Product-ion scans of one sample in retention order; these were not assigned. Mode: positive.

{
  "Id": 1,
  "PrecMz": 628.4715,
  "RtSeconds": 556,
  "mz_array": [144.1030, 157.0984, 161.0970, 188.1301, 236.1474, 237.1520, 257.1127, 284.2126, 299.2050, 348.2657, 372.2383, 373.2571, 388.2337, 390.2475, 391.2504, 409.4248, 446.3460, 456.3655, 474.3780, 475.3871, 477.3752, 552.2675, 565.2131, 565.3151, 625.3467, 626.3508, 626.4595, 628.4767],
  "intensity_array": [15, 8, 5, 5, 87, 11, 6, 6, 6, 5, 14, 6, 11, 60, 18, 6, 8, 19, 64, 23, 6, 6, 5, 5, 5, 6, 11, 100]
}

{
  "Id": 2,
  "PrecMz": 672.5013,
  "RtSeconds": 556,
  "mz_array": [121.0656, 144.1014, 148.1218, 221.1398, 236.1490, 246.0472, 321.2456, 345.2394, 346.2126, 347.2550, 349.2521, 377.2492, 377.3381, 386.2682, 416.2569, 434.2740, 472.3637, 474.3815, 487.2578, 509.4871, 581.3104, 640.4640, 642.4984, 654.4938, 669.3226, 669.4910, 670.4893, 672.5055],
  "intensity_array": [7, 6, 7, 7, 5, 7, 7, 15, 7, 9, 5, 8, 7, 7, 9, 12, 10, 17, 7, 5, 7, 5, 8, 7, 6, 22, 21, 100]
}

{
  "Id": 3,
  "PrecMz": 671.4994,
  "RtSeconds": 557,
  "mz_array": [123.1158, 148.0805, 235.0756, 236.1510, 238.7613, 277.1422, 299.0362, 334.2318, 345.2389, 346.2463, 357.2316, 417.2737, 434.2724, 435.2735, 454.3535, 456.3604, 474.3786, 475.3815, 554.3390, 580.2912, 626.4694, 636.8332, 654.4785, 654.5259, 669.3311, 669.4103, 669.4883, 671.5012],
  "intensity_array": [9, 7, 8, 18, 8, 7, 7, 9, 18, 10, 7, 9, 14, 14, 7, 11, 44, 15, 9, 9, 9, 7, 10, 7, 9, 7, 28, 100]
}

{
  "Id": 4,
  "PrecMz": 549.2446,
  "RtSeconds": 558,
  "mz_array": [137.0615, 170.0843, 178.1802, 293.1775, 311.1875, 329.1984, 363.2587, 395.2514, 420.2343, 421.2393, 434.1997, 437.3633, 448.2210, 449.2705, 461.1937, 493.2590, 494.2608, 509.3236, 521.2583, 521.3755, 522.2563, 523.2653, 533.2719, 546.3625, 547.2916, 547.3478, 547.3985, 549.2493],
  "intensity_array": [7, 7, 7, 9, 25, 22, 7, 6, 10, 13, 11, 7, 8, 8, 8, 16, 7, 7, 29, 7, 23, 11, 9, 13, 11, 9, 8, 100]
}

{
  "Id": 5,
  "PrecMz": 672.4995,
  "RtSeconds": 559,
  "mz_array": [144.0992, 236.1515, 273.1735, 275.1989, 345.2412, 349.2701, 360.2363, 361.2071, 378.2194, 383.7979, 416.2563, 434.2734, 435.2863, 456.3712, 474.3820, 475.3874, 594.2809, 601.3340, 614.3632, 626.4670, 640.4774, 643.5110, 669.3539, 669.4168, 669.4927, 670.3860, 670.4921, 672.5031],
  "intensity_array": [10, 15, 6, 10, 13, 12, 8, 8, 8, 9, 9, 11, 8, 16, 23, 9, 8, 7, 7, 11, 8, 8, 7, 13, 30, 11, 31, 100]
}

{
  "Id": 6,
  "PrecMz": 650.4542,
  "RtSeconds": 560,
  "mz_array": [109.1045, 111.1128, 195.1046, 236.1517, 307.1549, 389.3808, 431.4272, 433.4388, 449.4371, 467.4426, 468.4475, 469.4595, 485.4505, 486.4592, 487.4710, 488.4728, 489.4753, 505.2204, 517.2249, 543.2673, 563.3904, 564.2578, 564.3954, 576.4262, 577.4254, 579.2508, 647.4612, 650.4567],
  "intensity_array": [14, 12, 9, 11, 9, 12, 10, 14, 26, 16, 11, 16, 24, 14, 33, 21, 10, 9, 15, 10, 100, 14, 29, 13, 10, 10, 12, 99]
}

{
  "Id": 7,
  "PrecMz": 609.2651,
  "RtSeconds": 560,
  "mz_array": [215.1448, 451.2055, 463.2191, 475.2081, 477.2267, 478.7480, 504.2430, 518.2285, 519.2383, 521.2518, 531.2388, 532.2411, 535.2352, 547.2396, 549.2538, 550.2579, 551.2539, 559.2326, 560.2442, 563.2713, 564.2692, 577.2401, 591.2540, 606.3771, 606.4457, 607.2586, 607.4305, 609.2705],
  "intensity_array": [4, 5, 6, 6, 7, 4, 5, 4, 7, 10, 7, 5, 7, 6, 8, 15, 6, 4, 7, 8, 7, 6, 12, 5, 5, 19, 4, 100]
}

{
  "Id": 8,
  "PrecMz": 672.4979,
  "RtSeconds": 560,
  "mz_array": [136.0623, 162.1096, 164.1507, 210.1133, 235.1291, 236.1475, 300.1933, 344.2285, 345.2436, 349.2694, 349.7373, 416.2589, 434.2715, 435.2819, 453.2052, 456.3651, 460.3954, 472.3600, 474.3770, 475.3807, 577.5180, 635.7955, 654.5104, 655.5008, 669.2952, 669.4926, 670.4913, 672.5028],
  "intensity_array": [6, 7, 8, 8, 16, 10, 7, 10, 19, 10, 8, 14, 25, 10, 7, 7, 6, 10, 26, 10, 7, 7, 8, 6, 8, 39, 47, 100]
}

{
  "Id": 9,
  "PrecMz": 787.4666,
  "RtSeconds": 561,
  "mz_array": [163.1549, 184.0739, 231.2115, 236.1520, 339.0827, 340.0844, 345.2459, 353.2624, 376.2150, 390.2619, 393.1328, 394.1343, 395.1496, 396.1523, 397.1546, 411.3757, 414.2846, 459.3830, 474.3779, 533.3505, 595.3803, 628.4738, 657.3260, 676.3521, 784.4298, 784.5565, 785.5587, 787.4780],
  "intensity_array": [10, 18, 8, 9, 14, 7, 10, 10, 8, 8, 13, 8, 100, 10, 9, 11, 8, 9, 23, 18, 21, 11, 13, 12, 9, 17, 13, 71]
}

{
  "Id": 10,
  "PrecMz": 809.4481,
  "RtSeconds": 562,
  "mz_array": [109.1025, 145.1045, 159.0790, 184.0750, 247.2141, 302.0432, 329.0422, 339.0858, 353.2554, 396.1657, 421.3029, 473.2173, 477.3338, 481.2946, 482.3730, 551.2725, 563.2935, 697.3801, 699.3451, 719.4698, 720.4852, 792.5711, 806.5409, 806.5749, 807.3644, 807.5253, 807.5807, 809.4534],
  "intensity_array": [7, 8, 7, 13, 5, 7, 8, 6, 9, 7, 6, 7, 8, 8, 6, 5, 8, 9, 6, 8, 6, 7, 12, 9, 6, 9, 9, 100]
}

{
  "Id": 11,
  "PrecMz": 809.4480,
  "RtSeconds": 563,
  "mz_array": [98.9864, 169.0257, 184.0777, 237.0897, 327.2037, 363.1473, 363.2422, 371.2206, 399.2077, 409.2320, 452.3088, 479.3452, 481.2945, 483.3515, 697.3955, 794.4674, 805.2980, 805.5601, 806.5638, 807.5674, 809.4578],
  "intensity_array": [7, 6, 5, 6, 9, 5, 5, 6, 6, 7, 6, 4, 9, 4, 7, 4, 4, 4, 9, 8, 100]
}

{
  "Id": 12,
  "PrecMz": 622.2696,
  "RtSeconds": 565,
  "mz_array": [197.0806, 213.1584, 296.0585, 301.1375, 401.3467, 448.1925, 461.1969, 474.2018, 475.2097, 501.2299, 503.2467, 505.2085, 519.2342, 520.2407, 521.2470, 531.2256, 547.2312, 548.2405, 549.2470, 550.2451, 575.2911, 583.2922, 593.2661, 603.4447, 605.2279, 620.3736, 620.4095, 622.2734],
  "intensity_array": [25, 22, 25, 17, 22, 24, 17, 22, 31, 17, 33, 21, 16, 44, 32, 17, 42, 54, 55, 18, 17, 28, 57, 20, 19, 24, 26, 100]
}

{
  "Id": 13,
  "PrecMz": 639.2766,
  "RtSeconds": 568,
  "mz_array": [237.1534, 380.3143, 381.3131, 402.2477, 403.2522, 421.2430, 422.2463, 450.2756, 456.3690, 463.2532, 467.3840, 474.1519, 475.3814, 492.2569, 494.2535, 503.2405, 523.3054, 549.2865, 550.2756, 551.2753, 567.2922, 568.2860, 576.2419, 619.4519, 621.2748, 636.4800, 637.4319, 639.2782],
  "intensity_array": [9, 8, 5, 8, 8, 6, 9, 6, 6, 7, 6, 5, 6, 5, 5, 7, 7, 13, 5, 6, 15, 7, 6, 5, 6, 6, 8, 100]
}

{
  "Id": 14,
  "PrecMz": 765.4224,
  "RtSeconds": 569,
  "mz_array": [121.0610, 123.0716, 144.0989, 236.1504, 321.2421, 453.3489, 465.3508, 472.3536, 501.3965, 551.3584, 653.2740, 653.3179, 653.3583, 762.4828, 765.4268],
  "intensity_array": [11, 7, 6, 6, 6, 12, 6, 10, 6, 5, 8, 8, 6, 8, 100]
}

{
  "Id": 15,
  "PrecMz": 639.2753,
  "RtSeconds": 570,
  "mz_array": [236.1478, 333.1990, 380.3178, 407.2237, 451.2171, 474.3810, 475.3764, 477.2197, 478.2519, 489.2253, 492.2099, 503.2451, 504.2440, 517.2236, 522.2502, 549.2832, 550.2892, 564.2764, 566.2851, 567.3006, 568.2926, 569.3022, 576.2718, 577.2767, 593.2734, 595.2853, 621.2677, 639.2798],
  "intensity_array": [11, 5, 11, 8, 5, 14, 10, 6, 5, 7, 6, 12, 6, 10, 6, 14, 6, 6, 5, 12, 9, 6, 6, 6, 9, 9, 14, 100]
}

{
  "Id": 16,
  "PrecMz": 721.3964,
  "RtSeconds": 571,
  "mz_array": [124.9996, 165.0856, 235.0969, 291.2345, 311.0919, 326.1227, 327.0886, 345.2317, 369.1335, 375.0938, 379.0787, 421.2476, 457.1926, 474.3755, 567.2747, 573.8590, 609.2848, 619.4453, 639.3831, 717.4337, 718.4943, 718.6147, 719.2207, 719.4421, 721.4020],
  "intensity_array": [9, 5, 5, 5, 6, 5, 12, 4, 4, 5, 8, 6, 5, 4, 10, 8, 5, 6, 5, 5, 4, 8, 6, 7, 100]
}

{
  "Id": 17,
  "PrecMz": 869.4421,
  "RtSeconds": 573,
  "mz_array": [161.1325, 223.0939, 241.1056, 251.1266, 323.1457, 324.1478, 341.1592, 351.1765, 423.1954, 424.2003, 441.2083, 451.2307, 452.2305, 523.2496, 541.2582, 542.2667, 551.2831, 552.2869, 641.3143, 642.3169, 651.3340, 652.3297, 741.3676, 742.3743, 751.3834, 809.5001, 867.4601, 869.4498],
  "intensity_array": [7, 19, 7, 11, 23, 9, 17, 15, 17, 7, 15, 29, 7, 12, 17, 7, 27, 10, 12, 6, 16, 10, 11, 7, 8, 7, 7, 100]
}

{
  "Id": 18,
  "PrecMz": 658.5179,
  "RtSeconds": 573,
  "mz_array": [163.1145, 236.1514, 237.1520, 267.1231, 323.1848, 390.2510, 401.2623, 418.2857, 420.2944, 421.2684, 433.1891, 456.3685, 463.3037, 464.3077, 474.3784, 475.3797, 489.2450, 501.3945, 538.2618, 543.2681, 544.2668, 545.3089, 589.2691, 655.3916, 655.5010, 656.3967, 656.5020, 658.5221],
  "intensity_array": [13, 27, 9, 29, 21, 11, 13, 9, 36, 9, 11, 18, 20, 13, 34, 12, 9, 9, 9, 28, 13, 21, 14, 67, 31, 33, 21, 100]
}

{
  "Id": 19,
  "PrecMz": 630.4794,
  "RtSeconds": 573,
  "mz_array": [124.9985, 144.0986, 145.1056, 162.1117, 189.1286, 236.1487, 237.1504, 311.0863, 313.2739, 372.2373, 373.2392, 390.2466, 391.2477, 412.3822, 456.3703, 457.3750, 474.3814, 475.3815, 495.2578, 521.2811, 523.2550, 539.2554, 567.2608, 627.2685, 627.4158, 628.2810, 628.4780, 630.4820],
  "intensity_array": [5, 9, 5, 5, 4, 23, 5, 6, 7, 10, 5, 26, 10, 7, 8, 6, 32, 10, 10, 11, 5, 5, 6, 28, 4, 21, 100, 19]
}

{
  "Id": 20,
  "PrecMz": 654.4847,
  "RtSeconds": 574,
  "mz_array": [236.1506, 267.1228, 323.1884, 369.2956, 372.2365, 390.2486, 391.2644, 420.2945, 433.1864, 445.2810, 463.3010, 464.3072, 471.2190, 474.3772, 489.2505, 500.3883, 501.3929, 527.3045, 543.2657, 544.2727, 545.3132, 564.4041, 601.3663, 650.4636, 651.3002, 651.4588, 651.5043, 652.4619],
  "intensity_array": [64, 37, 28, 20, 32, 80, 17, 17, 22, 17, 100, 53, 23, 38, 16, 49, 23, 19, 67, 21, 26, 24, 16, 16, 18, 29, 20, 49]
}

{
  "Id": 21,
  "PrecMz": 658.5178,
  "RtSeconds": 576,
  "mz_array": [163.1108, 219.1737, 236.1473, 237.1525, 268.1283, 282.1309, 323.1873, 324.1797, 402.2838, 420.2946, 433.1828, 463.3018, 464.3098, 471.2444, 472.2496, 474.3762, 475.3766, 489.2432, 527.3073, 543.2731, 544.2745, 545.3050, 654.4845, 655.3914, 655.4906, 656.3954, 656.5053, 658.5248],
  "intensity_array": [22, 17, 52, 10, 10, 9, 38, 13, 10, 20, 11, 38, 11, 14, 10, 47, 20, 17, 10, 41, 21, 10, 16, 68, 23, 33, 31, 100]
}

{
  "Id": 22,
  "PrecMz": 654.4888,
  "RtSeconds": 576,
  "mz_array": [113.0665, 227.1244, 236.1472, 237.1528, 267.1198, 319.1956, 323.1849, 378.2426, 390.2416, 391.2624, 401.2659, 402.2895, 420.2960, 463.3027, 464.3079, 471.2309, 474.3781, 475.3737, 482.3947, 489.2422, 500.3958, 543.2695, 544.2687, 545.3151, 602.3514, 635.4124, 652.4805, 654.4913],
  "intensity_array": [10, 10, 25, 12, 25, 9, 19, 11, 21, 17, 12, 13, 13, 60, 20, 19, 33, 10, 14, 17, 27, 42, 16, 14, 9, 10, 17, 100]
}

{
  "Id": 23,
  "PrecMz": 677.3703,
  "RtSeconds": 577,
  "mz_array": [95.1131, 124.9967, 144.0983, 163.1163, 213.0533, 236.1510, 247.2029, 309.1187, 322.2553, 357.2093, 384.2579, 400.2605, 418.2833, 419.2728, 463.3139, 480.3614, 498.3802, 512.4302, 565.3174, 566.3200, 587.3729, 589.4092, 590.4038, 593.4384, 594.4584, 675.4422, 675.4857, 677.3718],
  "intensity_array": [9, 8, 12, 7, 8, 14, 10, 8, 9, 8, 9, 9, 13, 15, 7, 8, 38, 9, 17, 16, 9, 18, 8, 32, 9, 12, 17, 100]
}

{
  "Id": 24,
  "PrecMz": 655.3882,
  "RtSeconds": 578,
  "mz_array": [144.1018, 236.1476, 267.1273, 307.1451, 323.1843, 337.1960, 390.2467, 391.2503, 401.2658, 402.2827, 420.2971, 445.2936, 456.3715, 463.3031, 464.3062, 465.3093, 474.3829, 475.3856, 500.3949, 501.3926, 527.2974, 543.2689, 544.2685, 545.3054, 608.2609, 653.2924, 653.4738, 655.3965],
  "intensity_array": [5, 36, 8, 6, 6, 5, 5, 7, 6, 9, 13, 7, 9, 35, 15, 9, 35, 15, 14, 7, 5, 36, 12, 12, 5, 10, 5, 100]
}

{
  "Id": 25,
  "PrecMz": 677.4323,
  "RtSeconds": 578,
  "mz_array": [121.0623, 124.9982, 165.0888, 236.1526, 325.1113, 337.2122, 349.2755, 357.2038, 364.7459, 391.2744, 400.2729, 405.2540, 417.1997, 418.2803, 429.1582, 498.3772, 499.3793, 514.4322, 565.2500, 565.3114, 590.4087, 593.4385, 594.4448, 602.4421, 673.5247, 674.4719, 675.4481, 677.4406],
  "intensity_array": [24, 43, 28, 46, 23, 30, 35, 22, 23, 24, 23, 21, 24, 78, 22, 27, 23, 31, 21, 57, 26, 56, 26, 21, 22, 31, 56, 100]
}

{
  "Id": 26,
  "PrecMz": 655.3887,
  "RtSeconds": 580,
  "mz_array": [121.0982, 144.0981, 219.1800, 236.1464, 319.2023, 323.1849, 379.2397, 390.2507, 402.2829, 420.2939, 456.3619, 458.1721, 463.3042, 464.3034, 465.3070, 474.3767, 475.3818, 489.2540, 500.3916, 525.2665, 543.2684, 544.2726, 545.2867, 546.3041, 549.2457, 653.2654, 653.3970, 655.3930],
  "intensity_array": [8, 7, 7, 17, 6, 7, 6, 8, 6, 12, 13, 7, 69, 16, 6, 36, 6, 9, 21, 9, 55, 17, 6, 8, 6, 11, 6, 100]
}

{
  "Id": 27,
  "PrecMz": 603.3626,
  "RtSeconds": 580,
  "mz_array": [95.0838, 137.1310, 177.0189, 227.0671, 231.0645, 233.0798, 287.0507, 289.0718, 299.1253, 301.1428, 325.2138, 331.2263, 337.2032, 341.0988, 343.1174, 409.1586, 411.1841, 467.2409, 468.2395, 498.2053, 535.3000, 568.3778, 577.2694, 585.3569, 600.3461, 600.3925, 601.3442, 603.3646],
  "intensity_array": [8, 11, 13, 8, 13, 10, 29, 9, 11, 15, 8, 8, 13, 9, 14, 8, 32, 16, 8, 13, 9, 10, 10, 9, 10, 8, 14, 100]
}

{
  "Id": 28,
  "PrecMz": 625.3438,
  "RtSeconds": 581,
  "mz_array": [113.0278, 365.1008, 407.2309, 420.1501, 433.1631, 449.2548, 460.2406, 465.2277, 466.2369, 485.2248, 489.2167, 493.2567, 503.2335, 504.2435, 505.2522, 513.2190, 515.2471, 531.2352, 532.2411, 538.2532, 542.2698, 547.2259, 549.2468, 550.2529, 559.2336, 560.2359, 623.2855, 625.3507],
  "intensity_array": [11, 54, 11, 17, 21, 18, 11, 11, 25, 23, 12, 13, 20, 13, 17, 11, 11, 23, 23, 17, 11, 13, 18, 31, 29, 14, 100, 87]
}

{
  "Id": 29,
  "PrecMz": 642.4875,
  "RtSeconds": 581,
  "mz_array": [123.1130, 141.0505, 166.1823, 236.1446, 327.1465, 335.2171, 335.2576, 377.2052, 404.2517, 456.3604, 474.3781, 484.2544, 547.1436, 568.2782, 623.2764, 639.2871, 639.3806, 639.4271, 639.5137, 640.2449, 640.3787, 640.4678, 642.4926],
  "intensity_array": [6, 9, 8, 18, 11, 5, 8, 5, 11, 11, 21, 8, 8, 8, 5, 15, 10, 16, 6, 8, 16, 6, 100]
}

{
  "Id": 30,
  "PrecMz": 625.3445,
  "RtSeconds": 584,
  "mz_array": [293.2101, 364.0880, 365.1012, 366.1054, 367.1122, 420.1559, 433.1606, 434.1689, 445.1662, 460.2198, 465.2204, 473.1970, 478.2307, 485.2271, 488.2139, 503.2418, 504.2343, 531.2372, 549.2386, 550.2586, 551.2670, 552.2693, 559.2338, 560.2301, 607.3314, 622.2909, 623.2851, 625.3480],
  "intensity_array": [7, 7, 28, 11, 7, 10, 15, 8, 10, 8, 11, 14, 8, 8, 10, 10, 7, 27, 10, 14, 16, 14, 22, 14, 9, 7, 93, 100]
}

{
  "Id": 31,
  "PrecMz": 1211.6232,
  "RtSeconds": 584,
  "mz_array": [541.1963, 591.2543, 592.2675, 600.1078, 608.9966, 609.2698, 610.2714, 611.2716, 611.3674, 612.2781, 711.4235],
  "intensity_array": [2, 4, 3, 2, 3, 100, 40, 12, 3, 3, 3]
}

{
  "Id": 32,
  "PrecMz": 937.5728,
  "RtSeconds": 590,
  "mz_array": [128.1064, 167.0941, 184.0635, 307.2011, 363.0940, 365.0949, 393.2124, 431.1409, 433.1590, 472.8479, 486.1934, 489.2184, 501.2263, 540.2758, 569.2697, 623.3309, 624.3309, 625.3485, 626.3559, 626.4568, 627.3466, 628.3567, 631.3127, 677.4078, 933.5837, 935.5775, 935.6653],
  "intensity_array": [4, 4, 3, 4, 3, 3, 4, 3, 6, 4, 3, 3, 4, 3, 3, 12, 7, 100, 38, 3, 18, 6, 3, 3, 3, 4, 3]
}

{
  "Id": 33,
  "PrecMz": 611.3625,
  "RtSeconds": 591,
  "mz_array": [223.1019, 269.2007, 272.1291, 391.1892, 419.2779, 420.2793, 427.2734, 432.3904, 460.3978, 476.2420, 481.2354, 490.7187, 499.2423, 500.2429, 515.2361, 531.2249, 532.2422, 538.3917, 541.7980, 550.2581, 559.2366, 591.2599, 592.2541, 608.3666, 609.1981, 609.2676, 609.3994, 611.3666],
  "intensity_array": [8, 7, 7, 7, 68, 18, 7, 9, 20, 8, 9, 7, 66, 19, 8, 9, 8, 6, 7, 8, 8, 10, 9, 8, 8, 45, 11, 100]
}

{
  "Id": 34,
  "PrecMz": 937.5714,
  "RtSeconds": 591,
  "mz_array": [293.1773, 335.2312, 365.0938, 433.1618, 434.1628, 468.2960, 487.2108, 488.2196, 489.2125, 502.2343, 557.2875, 558.3427, 570.3035, 603.3621, 607.3353, 623.3341, 624.3375, 625.3488, 625.4312, 625.9523, 626.3505, 627.3496, 628.3469, 935.6071, 935.7090],
  "intensity_array": [3, 3, 2, 3, 2, 3, 4, 3, 4, 2, 3, 3, 2, 3, 4, 8, 5, 100, 2, 2, 49, 15, 3, 3, 2]
}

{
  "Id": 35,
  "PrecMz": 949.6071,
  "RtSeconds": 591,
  "mz_array": [143.0870, 177.1299, 255.0026, 347.2521, 363.0764, 365.0899, 371.0822, 401.2226, 419.1554, 433.1630, 491.3136, 504.3263, 580.5048, 589.3281, 607.3326, 608.3400, 617.2714, 623.3297, 624.3358, 625.3494, 626.3530, 627.3448, 628.3502, 643.3522, 949.6068],
  "intensity_array": [4, 3, 4, 10, 3, 3, 5, 5, 3, 5, 5, 4, 4, 4, 4, 4, 4, 10, 8, 100, 52, 15, 5, 5, 7]
}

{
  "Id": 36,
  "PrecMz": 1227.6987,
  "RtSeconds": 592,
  "mz_array": [343.1588, 363.0757, 482.3399, 603.3777, 619.4128, 621.3547, 623.3231, 624.2775, 624.3353, 625.2417, 625.3487, 626.3500, 626.4559, 627.3607, 1225.7020, 1227.6969],
  "intensity_array": [6, 5, 5, 4, 6, 5, 22, 5, 9, 5, 100, 45, 5, 11, 7, 21]
}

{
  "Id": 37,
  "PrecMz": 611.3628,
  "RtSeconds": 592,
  "mz_array": [145.1068, 199.1377, 335.2261, 336.2294, 357.2329, 368.1232, 419.2765, 420.2818, 421.2816, 453.7649, 460.3983, 478.2346, 499.2420, 500.2410, 501.2571, 503.2420, 531.2318, 532.2498, 551.2493, 555.4193, 559.2365, 567.2963, 568.2982, 575.4681, 609.1889, 609.2679, 609.4194, 611.3678],
  "intensity_array": [5, 5, 6, 4, 6, 5, 68, 17, 5, 5, 13, 5, 48, 21, 11, 6, 4, 5, 6, 6, 7, 8, 4, 3, 6, 21, 7, 100]
}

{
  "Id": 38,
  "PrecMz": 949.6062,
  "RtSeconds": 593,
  "mz_array": [149.1333, 253.1451, 268.2197, 312.0625, 347.2574, 348.2611, 363.0835, 364.0991, 419.2704, 497.3278, 607.3345, 623.3325, 624.3297, 625.3483, 626.3500, 627.3566, 631.2627, 633.3597, 644.3795, 949.6160],
  "intensity_array": [3, 4, 4, 3, 4, 5, 9, 3, 4, 4, 4, 17, 4, 100, 31, 9, 3, 5, 4, 3]
}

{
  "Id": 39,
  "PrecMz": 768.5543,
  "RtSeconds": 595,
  "mz_array": [184.0677, 236.1480, 323.0903, 347.2608, 367.1194, 377.1306, 393.1416, 395.1480, 443.3376, 446.3530, 471.3547, 474.3804, 475.3754, 512.3185, 513.3347, 530.3163, 635.3514, 733.4634, 748.5369, 749.5679, 750.5450, 751.5576, 752.5533, 764.5544, 765.4664, 766.4242, 766.5551, 768.5591],
  "intensity_array": [8, 23, 6, 11, 5, 7, 7, 13, 7, 6, 6, 40, 20, 17, 9, 6, 5, 6, 20, 9, 33, 24, 12, 6, 8, 10, 18, 100]
}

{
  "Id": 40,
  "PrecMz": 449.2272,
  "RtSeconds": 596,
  "mz_array": [175.1115, 269.0438, 270.0468, 271.0505, 325.1056, 326.1107, 327.1078, 340.1411, 347.2469, 348.2615, 368.9976, 371.3270, 393.0130, 393.1635, 429.3817, 431.3363, 432.3661, 447.2893, 447.3428, 447.3846],
  "intensity_array": [7, 100, 21, 8, 48, 15, 5, 7, 5, 6, 6, 4, 6, 6, 10, 4, 7, 11, 6, 4]
}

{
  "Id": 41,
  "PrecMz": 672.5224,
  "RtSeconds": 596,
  "mz_array": [123.1137, 221.1399, 233.1557, 236.1515, 237.1509, 257.0108, 274.1575, 288.1547, 305.1550, 327.1149, 340.7392, 347.2556, 348.2535, 348.2944, 351.2281, 592.1556, 593.8595, 640.4929, 640.5396, 642.4800, 652.1722, 654.1660, 655.4506, 669.4189, 669.5132, 670.5235, 670.8995, 672.5317],
  "intensity_array": [7, 7, 9, 7, 9, 6, 7, 7, 7, 7, 7, 100, 30, 7, 7, 10, 6, 8, 9, 9, 15, 11, 7, 9, 15, 11, 7, 14]
}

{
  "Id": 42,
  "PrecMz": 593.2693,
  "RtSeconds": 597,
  "mz_array": [122.0633, 165.0872, 351.1234, 359.1992, 418.2184, 447.2163, 459.2196, 460.2247, 461.2260, 473.2269, 474.2479, 477.2612, 492.2550, 505.2217, 506.2278, 519.2329, 531.2368, 533.2548, 533.3301, 534.2573, 561.2347, 565.2464, 565.2878, 575.2634, 590.3708, 591.2595, 591.3719, 593.2740],
  "intensity_array": [3, 5, 5, 3, 5, 7, 6, 5, 8, 3, 3, 4, 4, 6, 3, 3, 4, 29, 3, 11, 3, 5, 4, 5, 10, 18, 12, 100]
}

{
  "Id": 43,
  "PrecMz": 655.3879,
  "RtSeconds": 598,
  "mz_array": [144.1026, 215.1448, 236.1485, 339.2837, 389.2920, 400.2693, 401.2608, 418.2787, 446.3406, 451.2140, 458.3714, 461.3844, 463.3008, 464.3072, 465.3191, 474.3765, 475.3928, 543.2693, 544.2695, 544.8259, 545.2642, 584.3375, 652.4495, 653.2954, 653.3600, 653.4513, 653.4922, 655.3913],
  "intensity_array": [16, 9, 36, 14, 11, 11, 20, 37, 10, 9, 10, 9, 85, 11, 13, 47, 22, 77, 12, 10, 11, 12, 12, 33, 9, 15, 11, 100]
}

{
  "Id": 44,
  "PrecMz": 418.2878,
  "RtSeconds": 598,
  "mz_array": [95.0879, 174.1354, 195.1201, 236.1488, 283.2529, 385.8192, 399.3174, 403.3242, 416.2775, 418.2925],
  "intensity_array": [8, 10, 8, 7, 6, 9, 6, 5, 11, 100]
}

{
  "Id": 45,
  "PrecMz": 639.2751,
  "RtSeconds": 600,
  "mz_array": [465.2287, 479.2444, 481.2630, 491.2094, 491.2450, 493.2587, 494.2577, 495.2740, 522.2585, 523.2305, 523.2780, 525.2659, 537.2508, 538.2529, 539.2546, 540.2634, 547.2324, 549.2465, 551.2644, 552.2720, 553.2765, 554.2795, 555.2903, 562.2378, 565.2482, 579.2668, 580.2595, 639.2814],
  "intensity_array": [4, 9, 3, 3, 4, 12, 10, 4, 4, 7, 4, 4, 16, 10, 4, 4, 7, 3, 10, 21, 11, 6, 11, 4, 4, 4, 3, 100]
}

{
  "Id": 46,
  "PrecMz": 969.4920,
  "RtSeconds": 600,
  "mz_array": [223.0933, 323.1412, 341.1536, 351.1736, 352.1740, 353.1899, 423.1979, 424.1947, 441.2048, 451.2261, 452.2296, 523.2468, 541.2700, 542.2659, 543.2657, 551.2772, 552.2784, 624.3088, 641.3221, 651.3346, 652.3462, 724.3499, 741.3618, 751.3820, 752.3857, 841.4067, 851.4373, 969.5016],
  "intensity_array": [9, 20, 6, 6, 9, 5, 14, 9, 10, 10, 9, 13, 7, 8, 6, 21, 10, 7, 10, 10, 8, 5, 8, 15, 9, 7, 10, 100]
}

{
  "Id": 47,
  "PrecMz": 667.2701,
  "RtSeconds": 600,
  "mz_array": [137.0275, 236.1501, 325.1611, 347.2547, 430.2746, 456.3632, 462.2336, 474.3825, 477.3173, 479.2076, 501.2342, 506.1835, 517.2256, 518.2253, 519.2302, 529.8798, 563.2657, 564.2615, 565.2699, 580.2667, 589.2375, 590.2495, 607.2595, 621.2657, 622.2719, 649.2666, 650.2747, 667.2767],
  "intensity_array": [7, 11, 7, 25, 11, 8, 8, 22, 9, 26, 8, 12, 27, 16, 9, 8, 25, 22, 12, 16, 12, 10, 8, 8, 12, 21, 17, 100]
}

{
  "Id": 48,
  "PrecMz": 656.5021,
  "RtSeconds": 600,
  "mz_array": [109.1045, 161.0870, 236.1492, 238.0768, 347.2577, 400.2653, 401.2719, 402.2807, 418.2765, 419.2747, 420.3065, 456.3615, 463.2997, 464.3032, 474.3814, 475.3778, 476.3844, 486.3323, 526.2632, 534.4034, 535.2267, 543.2671, 583.3266, 653.2939, 653.3771, 654.2965, 654.4918, 656.5070],
  "intensity_array": [4, 4, 23, 4, 5, 4, 6, 4, 20, 6, 4, 4, 19, 12, 46, 15, 4, 4, 5, 4, 4, 12, 4, 14, 5, 7, 5, 100]
}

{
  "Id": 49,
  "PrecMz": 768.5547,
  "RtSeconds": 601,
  "mz_array": [137.1313, 144.1018, 157.1008, 175.1112, 184.0730, 200.1276, 236.1492, 237.1489, 277.1831, 412.3760, 456.3660, 457.3659, 474.3775, 475.3824, 476.3858, 477.4057, 494.3112, 510.3087, 512.3196, 513.3216, 514.3295, 530.3303, 531.3386, 750.5500, 751.5508, 752.5558, 766.5405, 768.5588],
  "intensity_array": [2, 2, 2, 2, 2, 2, 17, 2, 2, 2, 10, 2, 40, 15, 4, 2, 4, 2, 15, 8, 2, 5, 3, 51, 23, 6, 4, 100]
}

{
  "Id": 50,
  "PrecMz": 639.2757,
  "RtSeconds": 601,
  "mz_array": [388.2032, 465.2177, 475.2153, 479.2430, 480.2479, 491.2007, 493.2583, 494.2602, 503.2370, 504.2417, 523.2249, 537.2484, 538.2525, 540.2696, 547.2316, 548.2393, 551.2638, 552.2709, 553.2736, 554.2795, 555.2870, 561.2478, 579.2551, 580.2615, 607.2610, 608.2535, 637.3015, 639.2789],
  "intensity_array": [4, 4, 4, 13, 7, 6, 13, 9, 6, 4, 5, 13, 8, 4, 14, 8, 12, 43, 13, 4, 13, 4, 7, 5, 8, 4, 4, 100]
}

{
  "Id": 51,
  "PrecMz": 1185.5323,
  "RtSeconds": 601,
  "mz_array": [591.2556, 592.2537, 593.2744, 594.2748, 595.2774],
  "intensity_array": [3, 2, 100, 39, 11]
}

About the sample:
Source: Cyanobacteria
Instrument: maXis
Preparation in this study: Crude extracts of field-collected cyanobacteria analysed by LC-MS/MS on a Bruker maXis instrument.
Method: maXis LC-MS/MS
Material: field-collected marine cyanobacteria crude extract
Project: Marine Cyanobacteria of Panamanian and Red Sea Origin
